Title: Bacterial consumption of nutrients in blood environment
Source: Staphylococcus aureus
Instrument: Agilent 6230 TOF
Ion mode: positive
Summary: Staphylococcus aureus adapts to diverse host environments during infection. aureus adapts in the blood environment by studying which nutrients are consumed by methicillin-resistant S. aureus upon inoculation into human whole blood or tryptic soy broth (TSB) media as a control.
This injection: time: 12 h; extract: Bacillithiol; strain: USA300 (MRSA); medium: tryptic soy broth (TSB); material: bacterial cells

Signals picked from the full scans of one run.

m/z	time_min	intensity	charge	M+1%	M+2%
135.557	12.08	1.0e4	-	-	-
129.555	12.08	9.6e3	-	-	-
100.533	12.08	7.9e3	-	-	-
210.995	12.08	7.8e3	-	-	-
213.058	12.08	7.7e3	-	-	-
300.118	12.08	7.6e3	-	-	-
266.182	12.08	7.3e3	-	-	-
389.141	12.08	6.7e3	-	-	-
375.112	12.08	6.3e3	-	-	-
249.075	12.08	6.0e3	-	-	-
342.272	12.08	5.9e3	-	-	-
151.572	12.08	5.9e3	-	-	-
136.567	12.10	4.4e4	-	-	-
190.147	12.10	1.9e4	-	-	-
115.588	12.10	1.3e4	-	-	-
116.058	12.10	1.2e4	-	-	-
245.113	12.10	1.1e4	-	-	-
103.090	12.10	9.7e3	-	-	-
251.158	12.10	9.6e3	-	-	-
135.599	12.10	9.4e3	-	-	-
211.132	12.10	9.2e3	-	-	-
335.103	12.10	9.1e3	-	-	-
226.600	12.10	8.7e3	-	-	-
393.143	12.10	8.0e3	-	-	-
289.106	12.10	7.7e3	-	-	-
213.117	12.10	6.8e3	-	-	-
409.197	12.10	5.8e3	-	-	-
95.075	12.12	2.7e4	-	-	-
175.147	12.12	2.2e4	-	-	-
171.113	12.12	1.4e4	-	-	-
171.587	12.12	1.3e4	-	-	-
216.177	12.12	1.2e4	-	-	-
144.065	12.12	9.7e3	-	-	-
158.578	12.12	8.8e3	-	-	-
81.521	12.12	7.6e3	-	-	-
711.408	12.12	7.6e3	-	-	-
222.198	12.12	7.3e3	-	-	-
268.173	12.12	6.6e3	-	-	-
293.184	12.12	6.3e3	-	-	-
747.385	12.12	6.2e3	-	-	-
241.208	12.13	3.7e4	-	-	-
109.041	12.13	1.4e4	-	-	-
643.420	12.13	1.0e4	1	48	-
164.579	12.13	1.0e4	-	-	-
230.150	12.13	9.6e3	-	-	-
355.228	12.13	8.3e3	-	-	-
242.208	12.13	7.7e3	-	-	-
197.579	12.13	6.7e3	-	-	-
376.128	12.13	6.1e3	-	-	-
223.198	12.15	4.7e4	-	-	-
385.306	12.15	1.3e4	-	-	-
541.250	12.15	8.0e3	-	-	-
170.096	12.17	4.1e4	-	-	-
265.184	12.17	3.4e4	-	-	-
629.403	12.17	8.2e3	-	-	-
517.255	12.17	7.4e3	-	-	-
206.070	12.17	6.0e3	-	-	-
300.206	12.18	5.1e4	2	33	-
621.379	12.18	2.2e4	1	39	-
121.017	12.18	8.5e3	-	-	-
186.120	12.18	8.5e3	-	-	-
178.128	12.18	7.8e3	-	-	-
635.371	12.20	2.3e4	1	43	50
427.317	12.20	6.3e3	-	-	-
296.126	12.21	2.0e4	-	-	-
103.080	12.21	1.1e4	-	-	-
252.210	12.21	7.5e3	-	-	-
279.218	12.21	6.1e3	-	-	-
232.172	12.21	5.7e3	-	-	-
513.254	12.23	7.8e3	-	-	-
253.200	12.23	5.8e3	-	-	-
441.339	12.25	3.0e4	-	-	-
509.263	12.25	1.9e4	1	34	-
145.111	12.25	1.4e4	-	-	-
569.310	12.25	9.5e3	-	-	-
51.058	12.25	9.1e3	-	-	-
619.432	12.25	7.5e3	-	-	-
627.353	12.25	7.0e3	-	-	-
400.314	12.25	6.1e3	-	-	-
229.170	12.26	2.2e4	-	-	-
101.581	12.26	1.6e4	-	-	-
543.368	12.26	1.4e4	-	-	-
130.603	12.26	1.4e4	-	-	-
235.169	12.26	1.2e4	-	-	-
158.157	12.26	8.6e3	-	-	-
217.161	12.26	8.1e3	-	-	-
482.396	12.26	7.8e3	-	-	-
369.255	12.26	7.7e3	-	-	-
71.571	12.26	6.9e3	-	-	-
319.242	12.26	6.4e3	-	-	-
462.220	12.26	6.0e3	-	-	-
272.191	12.26	5.8e3	-	-	-
201.164	12.28	2.4e4	-	-	-
157.171	12.28	1.0e4	-	-	-
305.163	12.28	1.0e4	-	-	-
163.004	12.30	1.1e4	-	-	-
440.251	12.30	9.2e3	-	-	-
487.365	12.30	6.9e3	-	-	-
167.094	12.30	6.7e3	-	-	-
427.322	12.30	5.8e3	-	-	-
75.079	12.31	2.7e4	-	-	-
237.213	12.31	1.1e4	-	-	-
231.176	12.31	7.8e3	-	-	-
320.254	12.31	7.6e3	-	-	-
206.170	12.33	4.7e4	1	16	-
267.192	12.33	1.9e4	-	-	-
320.249	12.33	8.0e3	-	-	-
377.197	12.33	6.4e3	-	-	-
190.159	12.35	1.3e4	-	-	-
370.233	12.35	6.5e3	-	-	-
209.087	12.35	6.1e3	-	-	-
331.233	12.35	6.0e3	-	-	-
521.342	12.36	4.3e4	1	33	37
216.176	12.36	1.6e4	-	-	-
330.237	12.36	1.5e4	-	-	-
230.151	12.36	9.4e3	-	-	-
142.095	12.36	8.2e3	-	-	-
244.181	12.36	6.6e3	-	-	-
243.188	12.38	4.4e4	2	33	-
485.365	12.38	2.8e4	-	-	-
250.199	12.38	2.0e4	2	30	-
221.156	12.38	1.9e4	-	-	-
132.128	12.38	1.6e4	-	-	-
258.188	12.38	1.5e4	-	-	-
535.355	12.38	1.0e4	-	-	-
499.380	12.38	7.1e3	-	-	-
253.205	12.38	6.3e3	-	-	-
629.402	12.38	6.1e3	-	-	-
213.123	12.38	6.0e3	-	-	-
248.177	12.38	5.9e3	-	-	-
218.105	12.38	5.8e3	-	-	-
75.086	12.40	3.2e4	-	-	-
249.213	12.40	2.9e4	-	-	-
240.171	12.40	1.6e4	-	-	-
265.195	12.40	1.5e4	-	-	-
191.145	12.40	8.9e3	-	-	-
263.182	12.41	1.4e4	-	-	-
121.017	12.41	7.0e3	-	-	-
145.135	12.43	1.7e4	-	-	-
243.110	12.43	1.2e4	-	-	-
159.151	12.43	7.9e3	-	-	-
245.120	12.43	6.0e3	-	-	-
172.146	12.45	1.5e4	-	-	-
103.085	12.45	1.1e4	-	-	-
350.332	12.45	9.4e3	-	-	-
450.281	12.45	6.8e3	-	-	-
187.158	12.45	6.2e3	-	-	-
89.106	12.46	3.2e4	-	-	-
87.091	12.46	3.0e4	-	-	-
299.238	12.46	1.6e4	-	-	-
728.435	12.46	8.3e3	1	46	-
316.247	12.46	7.9e3	-	-	-
321.144	12.46	7.3e3	-	-	-
213.164	12.46	6.8e3	-	-	-
228.178	12.48	2.3e4	-	-	-
132.118	12.48	2.0e4	-	-	-
388.248	12.48	6.3e3	-	-	-
411.329	12.50	1.4e4	1	39	-
409.253	12.50	1.1e4	-	-	-
130.089	12.51	1.1e4	-	-	-
134.086	12.51	7.0e3	-	-	-
281.204	12.53	1.7e4	-	-	-
295.217	12.53	1.4e4	-	-	-
359.296	12.53	1.0e4	-	-	-
176.146	12.53	8.5e3	-	-	-
818.363	12.53	7.8e3	-	-	-
175.149	12.55	4.6e4	-	-	-
265.190	12.55	8.0e3	-	-	-
313.228	12.55	7.9e3	-	-	-
260.193	12.55	6.9e3	-	-	-
234.187	12.56	4.6e4	-	-	-
305.157	12.56	6.0e3	-	-	-
228.181	12.56	5.8e3	-	-	-
499.380	12.58	8.6e3	-	-	-
272.205	12.58	7.7e3	-	-	-
219.166	12.58	6.9e3	-	-	-
343.246	12.58	6.7e3	-	-	-
249.212	12.60	2.2e4	-	-	-
277.207	12.60	1.2e4	-	-	-
127.121	12.60	9.9e3	-	-	-
340.253	12.60	9.0e3	-	-	-
170.168	12.61	4.4e4	-	-	-
225.134	12.61	1.5e4	-	-	-
199.136	12.61	9.2e3	-	-	-
273.145	12.61	8.2e3	-	-	-
196.143	12.61	7.5e3	-	-	-
321.146	12.61	6.5e3	-	-	-
220.111	12.63	3.1e4	-	-	-
292.256	12.63	2.0e4	-	-	-
373.253	12.63	1.3e4	-	-	-
287.215	12.65	3.4e4	1	22	-
211.162	12.65	8.4e3	-	-	-
309.198	12.65	6.4e3	-	-	-
210.162	12.66	4.7e4	-	-	-
269.203	12.66	2.8e4	1	21	-
94.592	12.66	2.3e4	-	-	-
185.179	12.66	1.6e4	-	-	-
275.205	12.66	1.0e4	-	-	-
222.163	12.66	8.4e3	-	-	-
1033.521	12.66	6.2e3	-	-	-
157.134	12.66	5.6e3	-	-	-
215.191	12.68	2.3e4	-	-	-
432.269	12.68	1.7e4	1	31	-
339.213	12.68	1.2e4	-	-	-
347.236	12.68	6.8e3	-	-	-
259.214	12.68	6.4e3	-	-	-
438.278	12.70	1.2e4	-	-	-
334.226	12.70	5.7e3	-	-	-
212.180	12.71	3.1e4	-	-	-
126.103	12.71	3.0e4	-	-	-
341.118	12.71	2.5e4	1	17	-
178.138	12.71	1.9e4	-	-	-
543.157	12.71	8.4e3	-	-	-
324.103	12.73	3.7e4	1	13	-
186.164	12.73	3.0e4	-	-	-
322.191	12.73	1.4e4	-	-	-
310.209	12.73	1.4e4	-	-	-
424.264	12.73	9.6e3	-	-	-
226.194	12.73	9.4e3	-	-	-
792.358	12.73	8.1e3	-	-	-
765.352	12.73	8.1e3	1	63	-
446.250	12.73	7.9e3	-	-	-
626.327	12.73	7.0e3	-	-	-
242.193	12.73	6.7e3	-	-	-
257.204	12.75	4.9e4	-	-	-
364.338	12.75	9.8e3	-	-	-
234.165	12.75	9.0e3	-	-	-
158.968	12.75	8.1e3	-	-	-
270.222	12.75	8.0e3	-	-	-
556.284	12.76	1.3e4	-	-	-
323.214	12.76	1.1e4	-	-	-
952.394	12.76	6.3e3	1	60	-
557.294	12.76	5.9e3	-	-	-
317.225	12.78	2.7e4	1	26	-
159.116	12.78	2.7e4	-	-	-
244.173	12.78	2.3e4	-	-	-
809.376	12.78	1.1e4	-	-	-
485.363	12.78	1.1e4	-	-	-
831.358	12.78	1.1e4	-	-	-
835.393	12.78	9.4e3	-	-	-
314.239	12.78	8.6e3	-	-	-
213.175	12.78	6.7e3	-	-	-
175.149	12.80	2.0e4	-	-	-
600.312	12.80	2.0e4	-	-	-
132.107	12.80	7.5e3	-	-	-
573.311	12.80	6.2e3	-	-	-
243.111	12.81	9.7e3	-	-	-
350.332	12.81	7.9e3	-	-	-
364.246	12.81	7.3e3	-	-	-
1041.463	12.81	6.9e3	-	-	-
217.591	12.81	6.9e3	-	-	-
220.207	12.83	3.8e4	-	-	-
58.065	12.85	4.8e4	-	-	-
114.613	12.85	3.7e4	-	-	-
94.601	12.85	3.7e4	-	-	-
168.149	12.85	1.8e4	-	-	-
78.578	12.85	1.6e4	-	-	-
131.629	12.85	1.5e4	-	-	-
115.121	12.85	1.5e4	-	-	-
99.088	12.85	1.1e4	-	-	-
603.345	12.85	7.9e3	1	39	51
406.256	12.85	6.3e3	-	-	-
775.899	12.85	5.7e3	2	70	-
130.091	12.86	1.5e4	-	-	-
203.196	12.86	1.1e4	-	-	-
617.334	12.88	1.8e4	1	40	-
173.179	12.88	1.6e4	-	-	-
409.271	12.88	1.6e4	-	-	-
310.220	12.88	1.2e4	-	-	-
200.196	12.88	7.6e3	-	-	-
270.110	12.88	6.3e3	-	-	-
85.586	12.90	3.4e4	-	-	-
434.283	12.90	2.8e4	1	42	-
301.266	12.90	2.1e4	-	-	-
113.108	12.90	2.1e4	-	-	-
599.324	12.90	1.4e4	-	-	-
71.571	12.90	1.2e4	-	-	-
288.250	12.90	7.5e3	-	-	-
241.207	12.91	1.2e4	-	-	-
350.327	12.91	8.5e3	-	-	-
316.242	12.91	7.6e3	-	-	-
363.265	12.91	7.4e3	-	-	-
625.346	12.91	7.3e3	-	-	-
424.270	12.91	6.6e3	-	-	-
195.164	12.93	3.1e4	-	-	-
244.218	12.93	1.5e4	-	-	-
389.274	12.93	1.2e4	-	-	-
206.170	12.93	1.2e4	-	-	-
295.220	12.93	1.0e4	-	-	-
249.178	12.93	9.6e3	-	-	-
103.123	12.93	8.0e3	-	-	-
465.289	12.93	7.3e3	-	-	-
556.401	12.93	7.1e3	-	-	-
169.146	12.93	6.8e3	-	-	-
407.286	12.95	4.9e4	-	-	-
643.350	12.95	3.6e4	1	39	17
425.295	12.95	3.4e4	1	27	-
273.236	12.95	3.3e4	-	-	-
287.250	12.95	1.8e4	-	-	-
232.218	12.95	1.3e4	-	-	-
204.150	12.95	1.2e4	-	-	-
132.135	12.95	8.9e3	-	-	-
144.125	12.95	6.4e3	-	-	-
345.263	12.95	6.2e3	-	-	-
189.164	12.96	4.9e4	-	-	-
669.366	12.96	1.4e4	1	50	-
314.262	12.96	9.4e3	-	-	-
423.282	12.96	8.7e3	-	-	-
878.447	12.96	5.7e3	-	-	-
216.223	12.98	4.4e4	-	-	-
258.235	12.98	3.1e4	-	-	-
97.021	12.98	2.0e4	-	-	-
433.299	12.98	1.4e4	-	-	-
818.371	12.98	6.4e3	-	-	-
270.235	13.00	1.2e4	-	-	-
256.219	13.00	1.1e4	-	-	-
141.137	13.00	1.0e4	-	-	-
459.284	13.00	5.7e3	-	-	-
101.599	13.01	1.2e4	-	-	-
448.270	13.01	1.0e4	-	-	-
275.260	13.01	8.6e3	-	-	-
417.274	13.01	7.1e3	-	-	-
219.159	13.01	6.4e3	-	-	-
369.257	13.01	5.9e3	-	-	-
1129.504	13.01	5.7e3	-	-	-
467.305	13.03	1.3e4	-	-	-
233.250	13.03	1.0e4	-	-	-
322.187	13.03	1.0e4	-	-	-
833.410	13.03	8.4e3	-	-	-
247.172	13.03	7.3e3	-	-	-
449.291	13.03	6.0e3	-	-	-
896.467	13.03	5.8e3	-	-	-
477.324	13.05	4.1e4	1	30	-
335.299	13.05	3.4e4	-	-	-
429.270	13.05	1.8e4	-	-	-
316.278	13.05	1.6e4	-	-	-
121.621	13.05	1.5e4	-	-	-
328.289	13.06	1.0e4	-	-	-
310.213	13.06	9.5e3	-	-	-
744.359	13.06	6.9e3	-	-	-
240.223	13.08	2.6e4	-	-	-
103.091	13.08	1.5e4	-	-	-
244.208	13.08	1.2e4	-	-	-
301.278	13.08	1.1e4	-	-	-
461.295	13.08	1.0e4	-	-	-
255.235	13.08	7.7e3	-	-	-
293.186	13.08	5.8e3	-	-	-
193.094	13.10	8.6e3	-	-	-
191.158	13.11	7.3e3	-	-	-
183.163	13.13	9.9e3	-	-	-
877.435	13.13	7.9e3	-	-	-
587.293	13.13	6.9e3	-	-	-
269.249	13.13	6.0e3	-	-	-
520.345	13.13	5.9e3	-	-	-
418.262	13.13	5.8e3	-	-	-
324.246	13.15	8.4e3	-	-	-
473.296	13.15	7.0e3	-	-	-
266.203	13.16	8.8e3	-	-	-
417.273	13.18	8.6e3	-	-	-
653.346	13.18	5.7e3	-	-	-
459.313	13.20	8.8e3	-	-	-
843.450	13.20	6.0e3	-	-	-
283.270	13.21	1.2e4	-	-	-
268.223	13.23	9.0e3	-	-	-
312.281	13.23	8.5e3	-	-	-
147.025	13.23	7.3e3	-	-	-
72.081	13.25	2.3e4	-	-	-
445.298	13.25	1.1e4	-	-	-
320.219	13.25	9.1e3	-	-	-
155.156	13.25	8.5e3	-	-	-
209.079	13.25	7.8e3	-	-	-
394.254	13.26	6.5e3	-	-	-
311.270	13.28	1.5e4	-	-	-
281.251	13.30	1.5e4	-	-	-
461.295	13.30	1.4e4	-	-	-
163.012	13.30	8.9e3	-	-	-
789.394	13.30	5.9e3	-	-	-
216.050	13.31	1.3e4	-	-	-
247.195	13.33	2.2e4	-	-	-
266.239	13.33	1.6e4	-	-	-
175.022	13.35	4.2e4	-	-	-
487.310	13.35	5.8e3	-	-	-
419.782	13.36	1.1e4	2	62	-
357.283	13.38	1.7e4	1	29	-
379.289	13.38	1.3e4	-	-	-
269.251	13.38	1.3e4	-	-	-
375.328	13.38	9.0e3	-	-	-
335.260	13.38	7.5e3	-	-	-
213.109	13.38	6.5e3	-	-	-
489.322	13.38	5.7e3	-	-	-
310.219	13.40	1.1e4	-	-	-
233.072	13.40	7.2e3	-	-	-
243.057	13.41	9.4e3	-	-	-
285.094	13.41	7.0e3	-	-	-
481.301	13.43	6.9e3	-	-	-
250.187	13.43	6.0e3	-	-	-
235.083	13.45	2.7e4	-	-	-
383.299	13.48	2.1e4	1	34	-
211.196	13.48	1.6e4	-	-	-
206.169	13.48	1.0e4	-	-	-
